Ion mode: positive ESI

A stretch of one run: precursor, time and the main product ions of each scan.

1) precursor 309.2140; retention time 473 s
strong (>30%): 209.8759 227.8884
medium (5-30%): 141.0735 170.1053 192.8759 210.8777 210.8915 211.8938 250.8926
weak (<5%): 106.0662 117.0748 137.1401 142.0748 191.8752 208.8735 210.8976 210.9419 211.1542 211.8660 211.9618 228.8897 228.9098 235.1598 250.9182 253.8979 265.1738 268.9158 268.9785

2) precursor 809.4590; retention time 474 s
strong (>30%): 115.0918 136.0795 224.1494 226.1259 252.1463 269.1726
medium (5-30%): 70.0696 84.0484 86.0998 102.0588 169.1032 172.1156 198.1319 209.1026 209.1270 225.1525 249.1697 250.1661 251.1622 253.1471 254.2556 376.1545 380.2101 422.2153 432.2510 514.3013 515.2750 603.8436

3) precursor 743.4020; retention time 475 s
strong (>30%): 269.1029 497.2868 743.4017
medium (5-30%): 95.0881 97.0307 127.0393 180.9518 181.0934 325.1351 409.2008 409.2395 485.2226 498.2951 499.2801 511.3052 655.3301
weak (<5%): 130.0520 146.0352 271.1223 324.2010 363.2301 410.2917 512.2930 535.2559 574.2631 581.2200 647.3708 655.4938

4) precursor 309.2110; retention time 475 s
strong (>30%): 209.8808 210.8788
medium (5-30%): 188.1439 211.8834 212.8787 227.8898 228.8866 245.8999 250.9043 268.9229
weak (<5%): 78.0458 123.1068 126.0488 144.1030 157.1105 161.1044 166.9649 207.0603 210.9046 226.0758 226.8982 229.8872 231.1427 241.1293 251.9200 253.2071 270.9919 272.8959

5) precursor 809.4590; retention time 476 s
strong (>30%): 115.0918 136.0815 224.1505 226.1252 252.1452 269.1738 523.2778
medium (5-30%): 70.0694 86.1017 119.0548 183.0692 198.1314 219.1100 225.1540 231.1035 247.1192 251.1608 253.1418 254.2496 269.1294 270.1700 274.1299 363.1877 380.2078 412.2324 506.7937 592.8456 621.3224

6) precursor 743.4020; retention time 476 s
strong (>30%): 269.1082 409.2298 497.2875
medium (5-30%): 81.0340 109.0327 135.0997 149.0282 168.0450 181.0884 185.0425 197.1364 287.1074 307.2277 321.1795 391.2208 403.2240 456.8028 467.3122 498.2942 501.2805 511.2934 512.3156 549.5038 571.2560 603.3759 655.3569 701.4792 725.3080

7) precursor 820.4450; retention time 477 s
strong (>30%): 84.0486 102.0582 136.0790 172.1199 224.1505 684.3206 812.4442
medium (5-30%): 119.0532 172.1031 225.1500 252.1385 252.1502 252.1714 254.2544 416.3843 559.2447 567.2963 607.3030 618.3571 619.8071 629.3103 629.8168 682.8741 684.8101 718.3090 730.3626 804.4743 820.4407

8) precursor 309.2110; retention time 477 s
strong (>30%): 209.8783 227.8916
medium (5-30%): 143.0958 192.8760 210.8831 210.8947 246.9117 250.8972
weak (<5%): 81.0688 91.0552 96.0736 109.1125 118.9192 131.0916 157.1474 169.1149 180.9241 198.9224 203.1889 211.8734 211.8927 225.8953 228.8791 229.8823 247.9075 251.9103 287.2117 291.1399

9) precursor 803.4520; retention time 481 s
strong (>30%): 102.0591 190.1663 226.1303 651.3796 803.4537
medium (5-30%): 83.0917 84.0486 86.0989 91.9269 93.0768 124.1204 136.0805 176.1509 205.1427 218.1649 254.2618 541.7800 597.8138 607.2817 611.8115 642.8884 730.3663 733.9165 772.9064 782.4343 794.9146 798.4665 799.3981

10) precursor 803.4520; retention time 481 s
strong (>30%): 84.0467 136.0811 190.1685 803.4523
medium (5-30%): 102.0573 176.1500 179.0424 191.1700 203.1470 291.1526 556.4615 563.2579 568.3088 576.7961 589.7943 611.8220 651.8789 707.3735 724.4128 733.4070 737.9032 746.9143 771.3681 781.4676 782.3391 794.4711 794.9685 795.4360

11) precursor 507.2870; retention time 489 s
strong (>30%): 507.2866
medium (5-30%): 89.0639 140.1223 174.0986 183.1225 217.1686 311.8893 425.8069
weak (<5%): 132.1049 133.0829 145.1081 149.0977 165.0583 180.1509 251.2442 254.2527 283.8106 299.1714 315.2258 344.9225 386.1604 412.8700 426.8021 465.1826

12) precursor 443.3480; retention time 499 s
strong (>30%): 443.3467
medium (5-30%): 93.0760 105.0732 117.0752 129.0749 131.0921 133.1102 183.1199 261.1626
weak (<5%): 77.0423 95.0939 107.0785 121.1112 154.1799 155.0885 157.1070 169.1022 181.1110 187.1178 197.1414 198.1294 204.1019 210.1452 218.1255 265.1915 276.9056 301.2041 307.2393

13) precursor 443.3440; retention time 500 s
strong (>30%): 443.3458
medium (5-30%): 129.0758 131.0897
weak (<5%): 79.0589 82.0783 93.0697 95.0920 105.0739 109.1038 117.0757 121.0619 142.0922 145.1043 151.0844 159.1222 169.1084 181.0440 181.1039 183.1308 186.1417 195.1234 208.1360 227.1798 236.1267 240.1963 250.1825 265.1963 390.2628

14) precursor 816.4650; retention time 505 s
strong (>30%): 136.0791 224.1497 226.1261 241.1776 252.1467 269.1718
medium (5-30%): 70.0693 86.1003 101.0742 102.0595 115.0921 169.1039 198.1309 225.1488 246.1307 247.1136 251.1640 253.1495 268.2718 274.1202 363.1741 380.2088 380.2632 404.2502 515.2737 629.3479 666.4664 708.4130

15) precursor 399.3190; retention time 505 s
strong (>30%): 399.3167
medium (5-30%): 93.0741 118.0711 189.1821 194.1029 201.0028 217.1082 238.1591
weak (<5%): 97.1098 98.0993 109.1082 132.9056 133.1079 136.1210 147.1243 157.0758 240.1435 254.1488 270.1922 296.2991 338.1673

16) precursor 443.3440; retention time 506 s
strong (>30%): 443.3499
medium (5-30%): 81.0750 91.0561 93.0761 95.0871 105.0716 131.0915 157.1038 166.0822 183.1288 195.1244
weak (<5%): 83.0850 107.0894 115.0561 117.0699 119.0947 121.0730 121.1035 133.1080 143.0896 145.1024 147.1200 159.1237 164.1581 173.1385 237.1676 291.2203 441.2983

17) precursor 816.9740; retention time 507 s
strong (>30%): 115.0910 136.0802 224.1489 226.1243 252.1459 269.1731
medium (5-30%): 70.0694 84.0491 86.0985 198.1323 225.1565 244.1353 246.1319 248.1174 253.1504 267.1949 270.1731 326.1476 362.2553 389.1978 399.4319 412.2403 505.2825 618.3445 630.4476 679.4468 692.4777 734.3624

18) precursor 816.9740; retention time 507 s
strong (>30%): 115.0915 136.0802 224.1507 226.1281 252.1457 269.1730
medium (5-30%): 70.0703 84.0479 86.1024 91.0554 102.0590 137.0843 198.1295 241.1768 247.1171 249.1455 251.1619 253.1512 259.1417 270.1773 380.2120 457.2447 495.3062 523.2775 571.3568 758.4177 785.4393 785.9838

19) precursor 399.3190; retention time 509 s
strong (>30%): 399.3187
medium (5-30%): 100.0970 193.1400 237.1490 283.2724
weak (<5%): 95.0928 98.1136 107.0843 107.0935 109.1048 123.1170 126.0967 169.1040 181.0755 198.1266 216.0075 226.9008 227.8923 230.1273 230.2524 254.3101 300.2743 306.1058 320.8689 338.1813 358.8579 359.8755 367.3524

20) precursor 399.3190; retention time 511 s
strong (>30%): 399.3215
medium (5-30%): 70.0701 79.0559 97.1091 147.0931 148.1192 182.1154 274.1387 311.2145 332.2931 336.3512
weak (<5%): 74.0641 81.0777 135.0823 162.0314 183.1032 232.2014 251.0420 252.9581 287.1622 310.1490 331.1517

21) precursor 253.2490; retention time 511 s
strong (>30%): 98.0633
medium (5-30%): 86.0607 104.9517 120.9640 123.9688 165.0724 167.0779 167.1292 191.0849 195.1003 195.1252 196.1105 218.9167 236.0110
weak (<5%): 100.0751 103.0606 119.0930 135.0939 157.0704 200.9103 207.0937 242.1924

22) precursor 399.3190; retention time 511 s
strong (>30%): 399.3159
medium (5-30%): 121.1000 142.9502 165.1374 185.1151 191.1420 209.1221 231.9805 297.3067 299.8536 307.0988
weak (<5%): 73.9977 118.0492 135.1211 152.1492 182.0967 267.1492 312.1681

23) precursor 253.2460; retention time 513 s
strong (>30%): 98.0630
medium (5-30%): 83.0921 84.0928 98.0998 99.0666 118.0891 140.8796 152.0699 167.1224 180.0940 194.0881 195.1120 200.2107 212.0044 218.9282 225.2388 237.9427 239.2144

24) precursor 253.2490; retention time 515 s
strong (>30%): 98.0645
medium (5-30%): 70.0278 95.0920 103.0551 107.0615 116.0772 133.1113 140.1129 142.0807 183.1584 194.9219 196.2178 200.9129 201.9294 202.0705 210.2297 225.0760 227.0900 236.1132

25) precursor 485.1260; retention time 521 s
strong (>30%): 132.0549 219.1809 485.1250
medium (5-30%): 150.0483 167.9596 203.1498 220.1872 227.9619 336.8743 383.2811 386.1315 393.1302 402.3078
weak (<5%): 130.1630 163.0257 171.1214 185.9568 187.1226 223.0268 224.1549 246.0911 254.1745 280.9968 281.0974 311.0253 326.1553 348.2476 410.1685

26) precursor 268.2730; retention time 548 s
strong (>30%): 86.1005 268.2724
medium (5-30%): 84.0847 87.1031 140.1132
weak (<5%): 83.0867 112.0800 142.1302 156.1419 206.8244

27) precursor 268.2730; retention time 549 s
strong (>30%): 86.1007 268.2714
medium (5-30%): 87.1038
weak (<5%): 69.0737 84.0839 140.1125 142.1289 156.1407 170.1555

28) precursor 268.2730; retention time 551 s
strong (>30%): 86.1006 268.2724
medium (5-30%): 84.0854 87.1037
weak (<5%): 69.0754 83.0884 95.0902 112.0807 127.1048 140.1136 142.1250 143.1346 156.1434

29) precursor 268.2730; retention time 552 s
strong (>30%): 86.1004 268.2704
medium (5-30%): 156.1414
weak (<5%): 67.0610 87.1037 95.0899 170.1540

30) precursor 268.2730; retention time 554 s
strong (>30%): 86.1021 268.2745
medium (5-30%): 69.0754 84.0802 112.0816 142.1247 148.0920 155.0917 156.1391
weak (<5%): 77.0429 82.0636 87.1011 102.0946 103.9603 119.0877 124.0923 138.9600 140.1132 147.0655 153.0713 181.0770 186.0382 226.2312
